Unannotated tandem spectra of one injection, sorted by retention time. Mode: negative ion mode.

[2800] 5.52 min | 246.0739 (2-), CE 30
(61.8994, 20)
(64.5929, 19)
(70.9947, 20)
(96.9585, 774)
(113.3130, 22)
(118.8525, 22)
(202.1809, 31)
(246.0737, 999)
(395.1868, 194)

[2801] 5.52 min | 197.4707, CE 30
(50.9413, 851)
(63.9696, 999)
(161.0939, 963)
(162.8309, 921)

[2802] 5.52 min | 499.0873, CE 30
(55.4760, 999)
(55.4795, 356)
(124.8188, 310)
(124.8305, 170)

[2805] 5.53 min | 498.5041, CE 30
(498.1188, 5)
(498.1534, 6)
(498.2876, 999)
(498.4248, 5)
(498.4647, 8)

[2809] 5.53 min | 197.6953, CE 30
(54.7267, 679)
(54.7591, 735)
(57.2758, 739)
(61.5153, 713)
(79.8220, 999)
(94.1466, 714)
(99.4192, 700)
(102.6282, 734)

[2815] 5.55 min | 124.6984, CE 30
(59.0748, 784)
(69.9470, 755)
(69.9802, 753)
(72.0519, 659)
(76.0527, 793)
(78.8838, 999)
(80.9328, 747)
(82.1060, 689)
(83.8767, 704)
(88.8862, 822)
(90.9187, 693)
(105.0495, 755)
(107.9253, 767)
(118.9785, 713)

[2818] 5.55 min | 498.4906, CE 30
(55.3645, 999)
(55.3679, 392)
(124.5679, 377)

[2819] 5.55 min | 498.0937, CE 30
(55.3645, 999)
(55.3679, 375)

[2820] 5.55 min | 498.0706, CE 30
(498.1147, 8)
(498.2877, 999)
(498.4616, 6)
(498.5093, 5)

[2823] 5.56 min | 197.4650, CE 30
(56.0586, 779)
(57.5135, 773)
(60.6501, 850)
(88.1448, 999)
(89.4828, 848)
(127.8573, 854)
(130.4044, 806)

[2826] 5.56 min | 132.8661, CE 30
(55.7546, 15)
(94.8355, 16)
(132.8662, 999)

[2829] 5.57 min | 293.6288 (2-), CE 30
(73.4053, 12)
(73.4103, 6)
(79.9558, 6)
(96.9586, 29)
(197.1853, 25)
(293.6288, 999)
(490.2986, 15)

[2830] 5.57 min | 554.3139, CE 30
(197.1799, 88)
(224.0677, 97)
(269.2478, 999)
(494.3230, 379)
(554.3139, 979)

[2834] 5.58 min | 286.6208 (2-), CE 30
(60.1075, 70)
(63.0977, 55)
(88.7652, 59)
(90.8646, 64)
(96.9585, 312)
(103.8479, 69)
(197.1351, 530)
(214.8714, 55)
(286.6216, 999)
(476.2817, 68)

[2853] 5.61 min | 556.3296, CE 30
(139.0778, 10)
(139.0908, 6)
(197.1449, 6)
(197.1672, 10)
(556.3290, 999)

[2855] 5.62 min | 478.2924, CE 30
(78.9575, 607)
(88.0387, 102)
(96.9685, 23)
(152.9942, 357)
(171.0049, 362)
(172.7906, 17)
(207.8615, 17)
(216.1829, 16)
(224.0686, 67)
(253.1878, 25)
(253.2162, 675)
(404.2514, 90)
(478.2928, 999)

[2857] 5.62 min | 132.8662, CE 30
(64.7416, 22)
(66.2731, 22)
(132.8662, 999)

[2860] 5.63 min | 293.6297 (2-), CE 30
(71.4569, 11)
(72.3009, 10)
(80.8187, 10)
(96.9585, 45)
(106.7317, 10)
(109.0271, 10)
(158.0193, 11)
(199.6528, 37)
(229.8616, 12)
(293.6273, 999)
(304.2059, 14)
(486.6176, 13)
(511.5287, 11)

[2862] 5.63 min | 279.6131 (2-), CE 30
(69.9015, 12)
(96.9585, 415)
(279.6132, 999)
(462.2666, 199)
(463.2700, 26)

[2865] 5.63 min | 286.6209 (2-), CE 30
(71.6538, 6)
(71.6576, 5)
(77.0890, 6)
(96.9585, 122)
(180.7610, 5)
(197.4991, 30)
(216.4196, 5)
(248.8680, 6)
(286.6210, 999)
(304.2243, 8)
(349.9066, 6)
(350.9514, 5)
(476.2843, 57)
(477.2812, 6)

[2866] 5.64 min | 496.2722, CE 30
(63.9895, 6)
(154.0309, 8)
(245.2174, 8)
(251.0512, 8)
(297.3204, 8)
(304.2181, 13)
(332.8020, 6)
(348.3678, 6)
(496.2721, 999)

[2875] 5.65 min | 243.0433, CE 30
(74.0232, 568)
(100.0024, 951)
(108.0437, 784)
(116.0159, 243)
(122.0596, 72)
(142.0315, 88)
(143.0449, 224)
(146.9379, 57)
(165.0657, 789)
(194.2031, 60)
(199.0536, 97)
(199.9102, 116)
(209.0553, 564)
(243.0439, 999)

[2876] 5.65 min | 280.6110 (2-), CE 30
(79.9556, 15)
(96.9585, 598)
(97.9580, 12)
(98.9542, 117)
(98.9626, 23)
(124.0057, 13)
(197.3175, 21)
(280.6127, 999)
(462.2661, 80)
(463.2701, 209)
(464.2683, 122)
(465.2673, 12)

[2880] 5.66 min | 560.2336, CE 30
(96.9585, 40)
(197.1584, 75)
(462.2668, 227)
(480.2773, 999)

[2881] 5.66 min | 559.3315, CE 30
(57.8982, 7)
(58.9160, 5)
(113.0970, 7)
(139.8298, 7)
(139.8407, 6)
(159.1729, 5)
(197.0044, 5)
(202.2176, 7)
(316.0745, 6)
(559.3324, 999)

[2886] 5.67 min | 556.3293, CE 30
(139.0776, 13)
(139.0914, 8)
(197.1776, 10)
(556.3293, 999)

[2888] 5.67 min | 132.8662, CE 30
(54.6836, 13)
(73.9737, 13)
(76.0218, 15)
(106.5862, 13)
(109.2019, 12)
(132.8662, 999)

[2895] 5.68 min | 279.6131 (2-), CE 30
(69.9015, 12)
(96.9585, 347)
(197.3981, 18)
(279.6131, 999)
(462.2666, 170)
(463.2706, 27)

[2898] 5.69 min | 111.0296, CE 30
(50.9454, 197)
(58.8360, 187)
(84.0188, 841)
(85.5957, 202)
(87.2217, 205)
(111.0300, 999)

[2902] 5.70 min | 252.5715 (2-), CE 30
(61.5158, 21)
(61.9403, 24)
(66.8712, 23)
(67.2474, 25)
(79.9558, 999)
(197.2934, 113)
(252.5712, 703)
(262.1108, 755)
(264.6995, 21)
(304.2025, 76)
(334.6859, 24)
(348.5957, 24)
(363.0726, 22)
(425.1873, 103)

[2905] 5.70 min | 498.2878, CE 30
(55.3646, 35)
(55.3680, 11)
(124.5680, 11)
(498.2876, 999)

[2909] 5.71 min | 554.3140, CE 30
(61.5895, 32)
(61.5935, 14)
(138.5736, 11)
(554.3138, 999)

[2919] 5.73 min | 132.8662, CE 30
(53.0199, 13)
(57.1401, 12)
(132.8661, 999)

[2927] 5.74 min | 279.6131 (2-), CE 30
(69.9018, 10)
(69.9056, 7)
(96.9584, 160)
(199.9844, 9)
(279.6130, 999)
(430.0476, 5)
(449.9169, 5)
(462.2658, 89)

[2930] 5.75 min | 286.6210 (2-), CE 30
(71.6538, 8)
(71.6576, 8)
(79.9557, 9)
(85.2204, 6)
(96.9584, 129)
(112.5500, 5)
(138.8861, 5)
(185.8553, 5)
(190.4649, 6)
(206.0969, 5)
(286.6209, 999)
(476.2828, 63)

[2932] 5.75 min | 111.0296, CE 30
(53.9838, 174)
(84.0189, 999)
(98.9071, 175)
(111.0297, 968)

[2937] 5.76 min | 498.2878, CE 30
(55.3645, 32)
(55.3679, 12)
(124.5680, 12)
(498.2876, 999)

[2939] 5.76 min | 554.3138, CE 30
(197.1747, 26)
(304.2028, 7)
(554.3137, 999)

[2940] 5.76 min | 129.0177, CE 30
(67.4146, 779)
(85.0280, 999)

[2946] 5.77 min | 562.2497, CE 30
(53.5874, 37)
(482.2928, 999)

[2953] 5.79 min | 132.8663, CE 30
(64.2200, 13)
(84.0409, 11)
(95.5338, 13)
(107.6608, 13)
(132.8662, 999)

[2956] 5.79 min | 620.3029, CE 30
(482.2925, 999)
(562.2506, 57)

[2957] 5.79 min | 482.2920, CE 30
(482.1260, 10)
(482.1612, 5)
(482.2926, 999)
(482.4227, 6)
(482.5094, 5)

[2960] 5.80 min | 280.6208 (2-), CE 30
(70.1531, 9)
(70.1581, 6)
(79.9559, 5)
(96.9585, 109)
(280.6208, 999)
(464.2819, 52)
(465.2848, 6)

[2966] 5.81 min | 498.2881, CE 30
(55.3645, 32)
(55.3679, 12)
(199.4301, 12)
(498.2876, 999)

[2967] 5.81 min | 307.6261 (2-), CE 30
(96.9584, 21)
(293.6289, 999)
(294.1296, 170)
(307.6263, 985)

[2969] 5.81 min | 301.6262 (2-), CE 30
(68.1691, 8)
(114.8780, 9)
(127.7273, 10)
(191.7445, 9)
(198.6087, 49)
(286.8073, 9)
(301.6261, 999)
(304.2069, 11)
(387.8180, 11)

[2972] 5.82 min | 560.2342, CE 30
(480.2770, 999)

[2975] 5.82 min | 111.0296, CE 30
(52.7244, 246)
(75.3247, 210)
(84.0188, 461)
(111.0296, 999)

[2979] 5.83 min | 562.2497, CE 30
(53.5874, 33)
(482.2928, 999)

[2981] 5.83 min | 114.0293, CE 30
(63.8797, 207)
(69.9445, 213)
(81.2015, 214)
(107.9578, 195)
(114.0296, 999)

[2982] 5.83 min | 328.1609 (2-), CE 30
(55.0172, 14)
(75.0071, 358)
(85.0278, 196)
(95.0125, 20)
(96.9585, 399)
(113.0226, 70)
(295.5884, 13)
(298.8857, 15)
(319.1577, 17)
(328.1607, 999)
(481.2980, 329)
(482.3009, 24)
(509.2943, 16)
(581.3132, 77)

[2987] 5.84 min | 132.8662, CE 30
(59.9943, 16)
(72.9913, 17)
(80.5996, 14)
(84.7842, 13)
(90.8331, 13)
(132.8662, 999)

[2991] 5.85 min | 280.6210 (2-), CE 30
(53.4024, 6)
(54.9897, 6)
(70.1541, 7)
(87.7134, 6)
(96.9585, 155)
(98.9542, 10)
(100.3409, 7)
(118.5928, 6)
(149.3105, 5)
(199.9290, 28)
(280.6202, 999)
(304.2033, 8)
(463.2730, 38)
(464.2819, 50)

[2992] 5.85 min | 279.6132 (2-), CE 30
(69.9016, 8)
(69.9054, 7)
(79.9555, 5)
(96.9585, 179)
(197.7003, 24)
(279.6131, 999)
(462.2655, 87)
(463.2701, 18)

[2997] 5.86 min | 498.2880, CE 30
(198.8370, 8)
(198.8578, 7)
(498.2878, 999)

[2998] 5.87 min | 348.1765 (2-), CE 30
(53.3726, 16)
(57.0330, 19)
(75.0072, 159)
(85.0278, 97)
(113.0226, 30)
(142.3149, 18)
(198.7568, 55)
(199.4083, 17)
(224.3889, 16)
(296.8533, 16)
(348.1762, 999)
(511.5568, 17)
(521.3271, 99)
(621.3447, 30)

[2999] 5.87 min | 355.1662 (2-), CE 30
(59.0124, 157)
(71.0123, 119)
(85.0279, 362)
(99.0074, 168)
(113.0228, 593)
(117.0179, 56)
(175.0238, 119)
(193.0480, 195)
(197.8030, 195)
(267.1504, 892)
(267.6510, 195)
(355.1642, 124)
(535.3082, 999)
(536.3130, 186)

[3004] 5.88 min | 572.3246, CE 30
(57.9341, 10)
(99.0202, 10)
(122.9736, 13)
(124.0058, 40)
(152.0006, 42)
(274.2251, 10)
(433.8362, 12)
(523.8969, 10)
(572.3241, 999)

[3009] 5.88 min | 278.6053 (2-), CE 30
(96.9584, 218)
(239.6455, 11)
(278.6051, 999)
(358.0800, 12)
(460.2520, 102)

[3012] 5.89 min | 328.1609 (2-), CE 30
(53.0582, 57)
(54.9245, 56)
(65.6944, 70)
(75.0072, 531)
(85.0278, 129)
(96.9585, 452)
(129.6084, 59)
(137.9860, 58)
(200.0253, 236)
(328.1606, 999)
(481.2998, 337)
(581.3142, 72)

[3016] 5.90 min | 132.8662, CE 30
(72.6845, 16)
(88.8721, 15)
(90.4525, 15)
(115.0024, 16)
(132.8661, 999)

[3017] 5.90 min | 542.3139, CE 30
(60.2563, 34)
(60.2599, 12)
(200.2032, 12)
(542.3137, 999)

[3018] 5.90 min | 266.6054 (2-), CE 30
(66.6501, 8)
(66.6534, 5)
(79.9557, 17)
(89.5596, 5)
(96.9585, 78)
(198.9231, 27)
(199.1650, 6)
(266.6054, 999)
(436.2513, 46)

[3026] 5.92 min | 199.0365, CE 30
(61.8768, 527)
(87.0075, 999)
(96.8311, 693)
(148.4439, 635)

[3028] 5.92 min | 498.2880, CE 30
(55.3645, 32)
(197.4627, 25)
(304.2115, 9)
(498.2877, 999)

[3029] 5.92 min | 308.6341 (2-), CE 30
(53.8264, 8)
(59.1733, 9)
(77.1571, 10)
(77.1614, 9)
(96.6270, 9)
(96.9584, 51)
(121.1432, 8)
(153.7111, 8)
(154.7245, 8)
(202.3314, 15)
(308.6339, 999)

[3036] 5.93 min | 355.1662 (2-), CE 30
(59.0122, 143)
(71.0122, 108)
(75.0072, 68)
(85.0279, 289)
(95.0124, 79)
(99.0071, 77)
(113.0227, 426)
(175.0237, 58)
(193.0495, 67)
(267.1502, 999)
(267.6522, 185)
(355.1671, 103)
(535.3087, 796)
(536.3121, 153)

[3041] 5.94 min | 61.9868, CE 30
(50.9203, 5)
(61.9868, 999)

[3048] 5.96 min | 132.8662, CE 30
(51.5639, 13)
(52.0742, 11)
(58.8669, 11)
(59.4370, 12)
(70.1361, 13)
(118.5151, 12)
(132.8662, 999)

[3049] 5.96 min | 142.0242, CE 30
(69.1720, 999)
(100.7350, 898)
(127.3433, 819)

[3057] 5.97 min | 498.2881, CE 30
(55.3645, 33)
(55.3678, 10)
(202.0227, 7)
(498.2875, 999)

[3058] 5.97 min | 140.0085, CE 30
(57.6302, 107)
(61.0065, 106)
(64.5346, 135)
(97.0028, 999)
(140.0085, 119)

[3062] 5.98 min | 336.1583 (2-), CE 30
(59.0124, 15)
(71.0122, 34)
(75.0072, 144)
(85.0278, 87)
(87.0070, 20)
(96.9585, 259)
(112.0148, 67)
(113.0227, 52)
(197.1826, 68)
(304.2128, 15)
(336.1582, 999)
(479.2814, 56)
(497.2919, 112)
(498.2946, 13)

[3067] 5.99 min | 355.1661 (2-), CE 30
(59.0123, 167)
(65.3361, 27)
(71.0121, 115)
(75.0071, 47)
(85.0279, 254)
(95.0124, 44)
(99.0071, 96)
(103.0024, 32)
(113.0227, 496)
(197.3967, 154)
(267.1505, 999)
(267.6530, 175)
(535.3073, 939)
(536.3146, 205)

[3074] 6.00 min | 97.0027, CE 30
(65.9857, 412)
(79.9557, 510)
(97.0029, 999)

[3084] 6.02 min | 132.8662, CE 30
(54.3960, 17)
(72.9916, 21)
(101.0909, 17)
(132.8662, 999)

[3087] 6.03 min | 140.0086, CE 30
(67.7013, 128)
(78.6898, 139)
(97.0030, 999)
(114.3822, 140)

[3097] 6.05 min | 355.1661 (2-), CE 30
(59.0123, 191)
(71.0122, 113)
(75.0073, 71)
(85.0279, 314)
(87.0068, 63)
(95.0125, 83)
(99.0069, 135)
(113.0227, 555)
(175.0235, 81)
(197.4009, 130)
(267.1503, 974)
(267.6523, 185)
(535.3080, 999)
(536.3134, 151)

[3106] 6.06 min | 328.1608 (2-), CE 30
(57.0330, 36)
(71.0123, 31)
(75.0072, 343)
(85.0279, 205)
(96.9585, 425)
(113.0229, 43)
(141.8933, 93)
(158.3887, 24)
(239.9053, 32)
(253.0941, 23)
(328.1608, 999)
(481.2974, 267)
(535.3120, 24)
(581.3187, 33)

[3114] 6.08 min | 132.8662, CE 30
(53.5165, 12)
(72.9917, 16)
(132.8662, 999)

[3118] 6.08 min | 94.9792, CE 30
(76.9685, 42)
(79.9557, 692)
(94.9792, 999)

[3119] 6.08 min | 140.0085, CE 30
(59.6640, 114)
(97.0026, 999)
(130.0568, 130)

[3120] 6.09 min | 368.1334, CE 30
(59.0123, 37)
(71.0123, 25)
(93.0330, 27)
(119.0486, 999)
(134.0355, 62)
(135.0387, 56)
(173.0437, 101)
(174.0477, 73)
(188.0701, 49)
(191.0547, 171)
(192.0578, 100)
(193.0493, 141)
(194.0526, 193)

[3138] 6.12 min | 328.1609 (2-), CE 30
(53.7983, 41)
(67.3749, 42)
(75.0072, 255)
(85.0277, 81)
(96.9587, 374)
(99.3872, 56)
(109.5139, 44)
(120.3928, 40)
(141.8931, 83)
(199.0953, 91)
(199.1166, 91)
(252.5753, 42)
(328.1609, 999)
(481.2956, 231)

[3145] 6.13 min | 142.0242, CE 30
(75.4045, 807)
(113.6751, 866)
(130.2584, 999)

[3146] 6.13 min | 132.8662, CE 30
(72.9914, 16)
(75.0069, 13)
(104.9853, 15)
(115.0023, 18)
(132.8662, 999)

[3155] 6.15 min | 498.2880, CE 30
(167.0635, 7)
(189.0257, 8)
(221.1054, 8)
(338.8753, 8)
(453.3201, 8)
(498.2878, 999)

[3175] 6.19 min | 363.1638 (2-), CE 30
(59.0122, 105)
(71.0124, 71)
(85.0279, 303)
(89.0232, 52)
(95.0123, 102)
(113.0227, 442)
(175.0230, 62)
(275.1479, 999)
(275.6501, 87)
(363.1645, 90)
(551.3043, 849)
(552.3038, 91)
(649.9688, 53)
(665.8939, 63)

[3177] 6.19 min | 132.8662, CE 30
(50.5236, 12)
(56.2491, 12)
(104.9951, 12)
(127.3201, 15)
(132.8663, 999)

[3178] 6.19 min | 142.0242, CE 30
(64.4959, 934)
(72.6545, 915)
(81.4585, 999)
(101.5860, 853)
(104.9593, 871)

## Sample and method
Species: Homo sapiens
MS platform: Thermo Q Exactive Plus Orbitrap
Method: HILIC, negative mode
Material: jejunum lumen supernatant
Time: time point 10
Run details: factor: Time point 10
Project: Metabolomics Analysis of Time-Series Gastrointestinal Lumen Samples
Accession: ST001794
